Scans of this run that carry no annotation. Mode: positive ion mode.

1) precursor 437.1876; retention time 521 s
mass = [100.0790,267.1032,349.1949,435.2091,437.1882]
I = [49,67,48,63,1000]

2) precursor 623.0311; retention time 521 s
mass = [125.9604,186.9409,287.9317,289.9311,309.9419,331.9427,351.9489,352.9360,353.9443,373.9569,391.9708,393.9620,413.9697,415.9677,455.9802,457.9789,475.9893,477.9841,540.0037,541.0045,558.0146,620.4296,623.0302]
I = [43,41,46,78,52,131,112,41,48,45,49,218,151,133,169,47,250,286,1000,129,305,56,872]

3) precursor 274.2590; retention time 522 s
mass = [88.0401,106.0540,212.2199,230.2299,256.2477,272.1228,272.2457,274.2593]
I = [132,151,120,55,146,41,76,1000]

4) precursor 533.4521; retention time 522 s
mass = [179.0451,281.2809,282.2651,283.2694,299.2917,473.4265,474.4294,478.5015,530.4359,531.2963,531.3484,531.3844,531.4835,533.4498]
I = [70,186,1000,117,153,86,82,59,60,80,233,220,112,941]

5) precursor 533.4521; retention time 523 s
mass = [209.0578,224.1064,254.2287,281.2837,282.2655,283.2644,291.1483,293.1586,299.2902,458.3967,473.4238,474.4251,531.2856,531.3456,531.3817,531.4572,533.4520]
I = [57,49,61,120,1000,62,49,46,127,58,165,68,80,136,172,113,991]

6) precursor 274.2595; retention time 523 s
mass = [88.0408,106.0546,148.0596,212.2172,230.2312,254.2348,256.2477,272.2375,274.2589]
I = [111,111,58,48,91,94,117,49,1000]

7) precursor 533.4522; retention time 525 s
mass = [254.2283,275.1461,281.2821,282.2659,283.2698,284.3157,299.2921,426.8009,473.4258,474.4236,530.3299,530.4803,531.3760,533.4501]
I = [71,60,82,646,87,61,62,73,123,84,62,81,240,1000]

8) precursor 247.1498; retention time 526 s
mass = [107.0296,124.0570,125.0593,148.0608,165.0890]
I = [41,1000,76,260,121]

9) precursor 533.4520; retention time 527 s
mass = [123.0106,235.0726,235.1105,254.2304,281.2804,282.2658,299.2916,473.4307,474.4335,489.2690,530.4878,531.3541,531.4371,531.4784,533.4515]
I = [127,85,74,74,174,1000,187,135,85,74,86,412,102,138,957]

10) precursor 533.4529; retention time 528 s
mass = [208.1874,254.2288,262.2385,281.2804,282.2642,283.2639,299.2905,505.5566,530.4046,531.2925,531.3470,531.4833,533.4504]
I = [76,106,78,162,1000,87,63,64,70,72,192,126,569]

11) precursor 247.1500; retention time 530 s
mass = [83.0249,107.0272,124.0568,125.0625,148.0598,165.0881]
I = [59,42,1000,42,223,113]

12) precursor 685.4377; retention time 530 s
mass = [221.0955,264.2545,265.2361,270.2623,282.2648,300.2755,359.0157,648.6295,666.6383,667.6483,668.6496,682.6101,683.5402,683.6268,685.4377]
I = [32,79,45,29,194,97,54,58,98,71,38,35,54,63,1000]

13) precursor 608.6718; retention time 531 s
mass = [193.0716,221.0940,282.3039,296.3137,297.3288,352.3851,353.3830,437.1849,568.5502,590.6631,591.6663,605.4283,606.4331,606.6479,608.6694]
I = [30,28,31,123,25,283,37,35,31,57,27,40,57,48,1000]

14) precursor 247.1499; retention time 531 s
mass = [107.0286,124.0573,148.0608,165.0893]
I = [103,1000,220,103]

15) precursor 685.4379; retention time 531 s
mass = [195.0758,264.2496,265.2406,270.2662,282.2664,300.2780,319.2099,341.0103,359.0213,648.6246,666.6359,667.6498,682.5742,682.6260,683.3397,683.5674,683.6265,685.4370]
I = [32,82,25,46,70,29,29,25,45,43,129,88,26,22,25,32,51,1000]

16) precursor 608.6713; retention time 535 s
mass = [149.1090,235.1183,294.3089,296.3187,297.3244,338.3706,352.3864,353.3846,354.3943,437.1824,438.1968,590.6581,591.6605,592.6624,605.4122,606.4218,606.6518,608.6710]
I = [30,28,23,233,55,24,149,51,27,27,26,102,25,25,36,27,65,1000]

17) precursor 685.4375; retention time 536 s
mass = [264.2535,282.2649,300.2778,359.0234,666.6367,683.6441,685.4368]
I = [45,94,40,36,79,30,1000]

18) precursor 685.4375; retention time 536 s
mass = [264.2545,282.2653,300.2770,359.0182,666.6426,667.6409,683.5325,683.6277,685.4387]
I = [31,67,51,35,106,88,33,53,1000]

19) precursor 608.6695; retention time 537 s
mass = [296.3207,297.3256,324.3479,338.3688,352.3851,353.3812,590.6621,591.6664,605.3757,605.4256,605.5143,605.5985,606.5281,608.6708]
I = [196,31,24,37,183,23,111,28,36,40,29,30,40,1000]

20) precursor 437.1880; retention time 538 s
mass = [209.0569,237.0910,251.0750,267.0988,396.4155,435.1899,435.2294,437.1884]
I = [62,74,51,51,90,56,70,1000]

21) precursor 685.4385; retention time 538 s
mass = [252.2487,264.2519,282.2661,300.2756,666.6435,667.6357,683.5831,683.6194,685.4357]
I = [34,45,78,82,50,70,57,70,1000]

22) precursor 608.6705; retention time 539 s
mass = [209.0649,265.0942,294.3021,296.3180,297.3217,300.3167,310.3036,352.3852,356.3786,438.1884,548.5386,590.6608,591.6668,594.5219,605.5030,606.5809,608.6693]
I = [32,27,28,284,64,21,20,198,25,21,21,64,35,33,30,23,1000]

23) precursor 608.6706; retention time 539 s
mass = [119.0555,123.0127,138.0336,209.0580,237.0930,283.2473,296.3201,297.3258,300.3151,323.1389,325.3471,338.3650,352.3842,353.3884,356.3771,437.1847,590.6522,591.6590,605.3756,605.5097,606.4231,606.5203,606.5616,606.6570,608.6696]
I = [21,21,19,24,45,25,203,50,47,30,22,32,257,69,20,21,92,60,32,25,26,22,20,46,1000]

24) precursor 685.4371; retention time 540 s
mass = [253.1203,264.2474,265.2324,282.2644,283.2698,300.2740,620.4261,666.6425,683.5685,683.6224,685.4388]
I = [40,29,34,139,29,55,31,73,39,108,1000]

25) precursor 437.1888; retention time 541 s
mass = [100.0784,217.1024,237.0930,251.0703,303.1075,435.2240,435.2650,437.1883]
I = [109,50,78,70,55,70,57,1000]

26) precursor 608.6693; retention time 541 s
mass = [121.0690,123.0110,149.1056,184.8677,209.0001,275.2591,283.2502,296.3179,297.3225,338.3732,352.3843,353.3911,437.1871,590.6620,591.6543,594.5206,605.4077,605.5095,606.4347,606.5002,606.6563,608.6714]
I = [25,21,23,22,20,21,22,180,69,22,180,35,20,51,22,25,27,20,19,19,33,1000]

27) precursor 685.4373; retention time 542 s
mass = [137.0293,253.0918,264.2538,282.2678,283.2654,300.2789,437.1891,620.4587,648.6263,649.6333,666.6437,667.6415,682.6017,683.2797,683.4343,683.5453,683.5820,683.6294,685.4351]
I = [55,33,64,126,42,54,38,33,37,32,69,64,44,48,46,32,64,53,1000]

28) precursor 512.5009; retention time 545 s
mass = [81.0361,95.0512,123.0089,181.0593,193.0634,223.0780,237.0900,256.2477,257.2527,283.2489,284.2573,311.1287,311.2806,457.1978,509.2618,510.2944,510.4981,512.5004]
I = [50,63,63,82,53,62,57,912,104,1000,190,57,60,49,139,60,123,682]

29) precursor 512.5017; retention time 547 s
mass = [107.9348,193.0590,206.1259,216.9065,228.2133,237.0917,256.2473,257.2517,274.2582,283.2488,284.2554,509.5879,512.5006]
I = [51,74,50,54,74,72,1000,186,60,859,113,61,635]

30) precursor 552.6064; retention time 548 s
mass = [268.2858,282.3009,283.2479,296.3177,297.3217,300.3117,301.3144,534.5977,535.6040,550.4986,550.6268,552.6062]
I = [23,27,23,528,158,53,22,68,26,60,365,1000]

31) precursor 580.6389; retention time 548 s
mass = [80.9099,158.9377,184.8746,252.8509,267.1033,268.2848,282.3066,296.3193,297.3221,298.3200,300.3157,310.3376,324.3526,325.3561,326.3705,328.3430,352.3855,562.6234,563.6335,578.4537,578.5222,578.5767,578.6600,580.6378]
I = [12,13,12,11,12,62,12,178,30,15,34,12,183,48,16,40,60,93,37,13,11,15,213,1000]

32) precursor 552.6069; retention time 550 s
mass = [296.3184,297.3220,300.3164,324.3545,534.5947,535.5978,550.5065,550.6278,552.6066]
I = [519,118,48,21,93,55,29,292,1000]

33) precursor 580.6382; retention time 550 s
mass = [71.0464,123.0124,181.0598,208.1869,226.9336,235.1110,237.0921,250.2300,268.2861,272.2803,296.3187,297.3228,300.3114,324.3523,325.3576,328.3430,352.3846,353.2549,353.3820,562.6277,563.6370,564.6313,578.5013,578.5510,578.6560,580.6383]
I = [14,17,14,12,13,14,14,17,88,23,127,40,25,168,48,15,87,23,18,82,18,13,16,14,186,1000]

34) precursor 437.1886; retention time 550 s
mass = [435.2234,437.1879]
I = [56,1000]

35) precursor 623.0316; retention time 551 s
mass = [269.9216,274.9179,289.9306,331.9422,351.9498,393.9606,413.9704,415.9670,455.9817,475.9891,477.9849,540.0039,541.0063,558.0162,559.0179,620.4276,623.0311]
I = [55,41,41,98,93,173,122,143,155,197,362,855,109,261,45,41,1000]

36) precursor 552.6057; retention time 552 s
mass = [282.3025,296.3179,297.3224,300.3125,324.3473,534.5948,535.5988,550.5040,550.6277,552.6061]
I = [23,535,115,59,29,68,34,29,261,1000]

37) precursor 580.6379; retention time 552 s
mass = [80.9108,184.8669,209.0557,268.2881,269.2893,296.3181,297.3232,300.3107,310.3314,324.3529,325.3531,328.3431,352.3805,353.3889,562.6268,563.6249,578.4753,578.5980,578.6616,580.6384]
I = [18,21,17,70,28,187,70,23,19,187,42,30,90,27,121,35,16,20,215,1000]

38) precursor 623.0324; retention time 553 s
mass = [269.9226,274.9156,289.9301,331.9438,334.2297,349.9563,351.9504,352.9356,393.9620,395.9555,413.9698,415.9654,455.9815,457.9777,475.9908,477.9850,540.0042,541.0069,558.0154,620.4302,623.0314]
I = [68,40,86,105,42,49,63,40,216,40,109,95,176,53,212,335,980,79,303,53,1000]

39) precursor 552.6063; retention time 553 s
mass = [296.3189,297.3217,300.3122,534.5956,535.5947,550.6263,552.6056]
I = [613,109,67,80,43,285,1000]

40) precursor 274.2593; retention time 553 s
mass = [70.0265,88.0410,102.0578,106.0536,148.0602,212.2211,230.1210,230.2302,254.2338,255.2433,256.2466,272.2415,274.2589]
I = [61,127,66,98,50,85,89,89,100,52,188,62,1000]

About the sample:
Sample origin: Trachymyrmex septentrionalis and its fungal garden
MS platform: impact HD
Study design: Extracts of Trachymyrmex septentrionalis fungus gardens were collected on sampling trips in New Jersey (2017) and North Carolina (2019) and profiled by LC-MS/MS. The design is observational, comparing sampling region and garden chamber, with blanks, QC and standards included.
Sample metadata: material: fungus garden; extract: dichloromethane:methanol 2:1; latitude and longitude as deposited: 34.69 N, 78.62 W
Project: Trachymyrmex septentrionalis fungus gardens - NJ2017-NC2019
